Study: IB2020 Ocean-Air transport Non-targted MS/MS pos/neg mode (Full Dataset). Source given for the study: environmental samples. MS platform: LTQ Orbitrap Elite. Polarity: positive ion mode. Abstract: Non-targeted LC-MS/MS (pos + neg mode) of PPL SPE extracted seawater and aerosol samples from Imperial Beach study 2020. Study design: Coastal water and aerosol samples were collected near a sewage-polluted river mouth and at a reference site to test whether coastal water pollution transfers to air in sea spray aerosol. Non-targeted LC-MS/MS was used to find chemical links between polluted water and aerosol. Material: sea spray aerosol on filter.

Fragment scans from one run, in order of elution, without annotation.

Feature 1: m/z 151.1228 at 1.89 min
151.1226 100
145.0641 1
133.0647 2
123.0802 3
123.0440 1
120.0889 1
109.0645 1
105.0696 1
95.0854 1
91.0538 1

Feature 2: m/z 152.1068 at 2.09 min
152.1066 100
124.0755 1

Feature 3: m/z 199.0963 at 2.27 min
199.0979 100
181.1326 4
181.0856 48
181.0495 7
171.0798 3
163.0750 49
153.0907 6
153.0544 2
139.0750 25
139.0391 4
135.0801 24
121.0647 4
111.0437 3
105.0331 7
99.0436 92
95.0487 5
93.0693 3
71.0487 4

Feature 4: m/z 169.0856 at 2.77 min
169.0871 100
151.0749 22
151.0392 1
141.1391 1
141.0907 11
141.0542 9
127.0749 36
126.0313 1
125.0601 1
123.0801 9
123.0437 1
111.0438 2
109.0643 9
109.0280 3
99.0442 1
95.0850 2
95.0489 1
81.0695 3

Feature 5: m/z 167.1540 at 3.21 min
167.1538 100
167.1179 19
167.0858 3
167.0723 13
167.0602 4

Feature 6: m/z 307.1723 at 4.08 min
307.1726 85
186.1393 6
185.1359 100

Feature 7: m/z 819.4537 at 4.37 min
819.6454 3
819.4533 100

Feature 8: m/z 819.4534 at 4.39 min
819.6450 3
819.5870 3
819.4531 100

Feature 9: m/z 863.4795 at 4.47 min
863.6867 4
863.6205 4
863.4790 100

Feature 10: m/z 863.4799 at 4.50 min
863.6864 3
863.4787 100

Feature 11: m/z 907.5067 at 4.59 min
907.5049 100
600.0502 1
203.1021 1
181.2280 1

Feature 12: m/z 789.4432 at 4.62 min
789.4419 100

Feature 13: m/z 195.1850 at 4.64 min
195.1849 100
177.1266 1
177.0905 1
177.0542 1
167.0703 1
153.0907 1
149.0957 1
135.1164 1
135.0801 1

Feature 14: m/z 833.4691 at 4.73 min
833.4681 100

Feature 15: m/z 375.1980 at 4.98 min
375.1958 100
329.1932 2

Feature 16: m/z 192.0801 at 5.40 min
192.0807 100
169.0642 18
152.0589 1

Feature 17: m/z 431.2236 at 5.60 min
431.2593 51
431.2156 100
430.2487 1

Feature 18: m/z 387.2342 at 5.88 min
387.2340 100

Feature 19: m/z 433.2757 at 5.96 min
433.2757 100
432.2642 11

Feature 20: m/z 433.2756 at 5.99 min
433.2751 100
432.2634 37

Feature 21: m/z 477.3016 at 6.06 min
477.3017 100
476.2899 13

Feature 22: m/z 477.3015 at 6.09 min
477.3019 100
476.2896 15

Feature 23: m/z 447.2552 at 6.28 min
401.2497 100

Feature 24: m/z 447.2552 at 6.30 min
401.2503 100

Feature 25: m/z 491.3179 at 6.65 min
491.3173 100
490.3057 22

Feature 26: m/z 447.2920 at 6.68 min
447.2905 100
446.2795 56

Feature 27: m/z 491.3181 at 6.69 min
491.3167 100
473.2896 1

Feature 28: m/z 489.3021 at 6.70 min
489.3019 100

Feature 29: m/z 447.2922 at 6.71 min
447.2911 100
446.2792 53

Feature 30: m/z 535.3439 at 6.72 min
535.3435 100
534.3311 15

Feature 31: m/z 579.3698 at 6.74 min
579.3704 100
255.2095 1

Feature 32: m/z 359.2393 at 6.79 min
359.2388 100
313.1979 1

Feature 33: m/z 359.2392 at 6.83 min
359.2390 100
359.2039 10

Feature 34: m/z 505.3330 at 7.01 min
459.2924 100

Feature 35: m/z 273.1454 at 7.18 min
273.1445 100
255.1727 2
255.1360 1
255.1005 1
245.1491 1
245.1118 1
245.0945 1
241.0849 2
231.1357 1
231.1009 1
227.1789 1
227.1422 1
227.1059 1
217.1207 1
215.1072 1
213.1258 1
213.0911 2
135.0432 1

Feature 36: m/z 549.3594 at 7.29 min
549.3642 100
548.3485 12

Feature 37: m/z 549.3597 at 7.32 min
549.3604 100
548.3477 15

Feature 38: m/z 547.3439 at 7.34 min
547.3438 100

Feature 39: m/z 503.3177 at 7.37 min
503.3171 100

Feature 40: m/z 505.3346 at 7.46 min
505.3359 100
504.3210 10

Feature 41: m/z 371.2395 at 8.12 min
371.2397 100

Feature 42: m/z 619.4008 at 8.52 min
619.4002 100

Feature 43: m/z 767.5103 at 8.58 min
767.6837 3
767.5092 100

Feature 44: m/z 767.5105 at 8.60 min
767.5087 100

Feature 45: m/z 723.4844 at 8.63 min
723.4838 100

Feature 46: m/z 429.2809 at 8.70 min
429.2814 100

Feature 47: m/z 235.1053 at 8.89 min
235.1055 100
152.0419 3
151.0386 50
111.0532 19

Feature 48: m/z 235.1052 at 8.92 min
235.1053 100
152.0417 1
151.0385 45
111.0531 18

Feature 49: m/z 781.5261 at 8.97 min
781.5254 100

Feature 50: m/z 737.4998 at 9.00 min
737.6624 3
737.6138 3
737.4997 100

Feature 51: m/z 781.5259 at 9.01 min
781.5254 100
184.0718 1

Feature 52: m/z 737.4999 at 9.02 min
737.4999 100

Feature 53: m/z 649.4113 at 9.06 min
649.4107 100
603.4055 1

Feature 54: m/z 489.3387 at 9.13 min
489.3370 100
488.3260 70

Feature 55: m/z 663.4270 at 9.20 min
663.4269 100

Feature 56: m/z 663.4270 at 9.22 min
663.4270 100

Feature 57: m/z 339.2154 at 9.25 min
339.2175 58
321.2048 100
307.1890 10
303.1944 34
293.2102 9
289.1787 68
275.1999 6
271.1682 57
265.1781 4
261.1840 59
247.1683 8
243.1734 12
229.1579 41
195.1372 37
193.1215 27
183.1373 4
127.0748 32
123.1163 26

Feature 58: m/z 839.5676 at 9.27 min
839.7651 3
839.7018 3
839.5668 100

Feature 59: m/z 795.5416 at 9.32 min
795.7238 3
795.5413 100

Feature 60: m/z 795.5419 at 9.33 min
795.5421 100

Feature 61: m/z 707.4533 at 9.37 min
707.4529 100
661.4498 1

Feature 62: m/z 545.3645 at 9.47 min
545.3649 100

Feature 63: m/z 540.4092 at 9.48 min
527.9969 49
380.1306 55
372.4027 40
369.7285 45
310.8340 43
262.1965 40
147.9093 39
125.0940 52
117.0904 49
101.0955 90
97.8699 46
65.9909 36
59.0494 100

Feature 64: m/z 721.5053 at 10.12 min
721.5051 100
373.1597 1
372.1646 1
371.1620 1

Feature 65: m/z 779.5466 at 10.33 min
779.5458 100
184.0726 1

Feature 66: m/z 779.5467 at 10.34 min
779.5461 100

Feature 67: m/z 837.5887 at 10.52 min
837.5870 100

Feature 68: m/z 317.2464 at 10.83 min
317.2484 100
299.2747 6
299.2372 7
299.2014 5
285.2202 16
271.2042 5
257.2257 5
243.2102 29
175.1475 6
163.1479 6
161.1318 7
149.1320 7
135.1164 6
133.1010 5
123.1163 8
121.1006 5
109.1006 10
95.0851 7

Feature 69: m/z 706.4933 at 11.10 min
666.2280 3
663.4465 6
607.3909 28
551.3267 84
495.2643 100
492.9022 3
453.8217 3
439.2030 9
161.9370 3
140.0452 3
128.0069 3

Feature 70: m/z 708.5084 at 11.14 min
663.4526 5
607.3892 37
553.3323 3
552.3295 3
551.3266 98
497.2732 2
496.2653 3
495.2643 100
439.2015 8

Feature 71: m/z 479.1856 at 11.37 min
479.1851 12
474.1797 100
456.1683 26
451.1634 45
395.1170 9
355.0845 8
341.0699 11
339.0547 9
316.1681 21
315.1601 10
288.1367 14
275.1295 22
274.1215 50
261.1137 25
260.1058 45
247.0986 9
246.0902 18
191.0358 17

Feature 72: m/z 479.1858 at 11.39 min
479.1907 11
474.1800 100
469.1742 9
456.1695 26
451.1639 50
395.1172 10
341.0701 8
339.0543 10
316.1684 21
315.1619 9
288.1377 12
275.1293 22
274.1217 48
261.1136 24
260.1061 49
247.0983 8
246.0906 19
191.0354 16

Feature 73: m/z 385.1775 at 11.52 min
385.2907 14
385.1767 100
384.3240 1

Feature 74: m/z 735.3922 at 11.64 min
735.3903 100
705.3491 2
615.4359 2
496.1477 1
441.3280 2
218.8932 1
209.8140 1
191.1801 1
184.1763 1
142.0541 1
109.9613 1
84.0210 1
78.9008 1
68.9889 1
68.0559 1
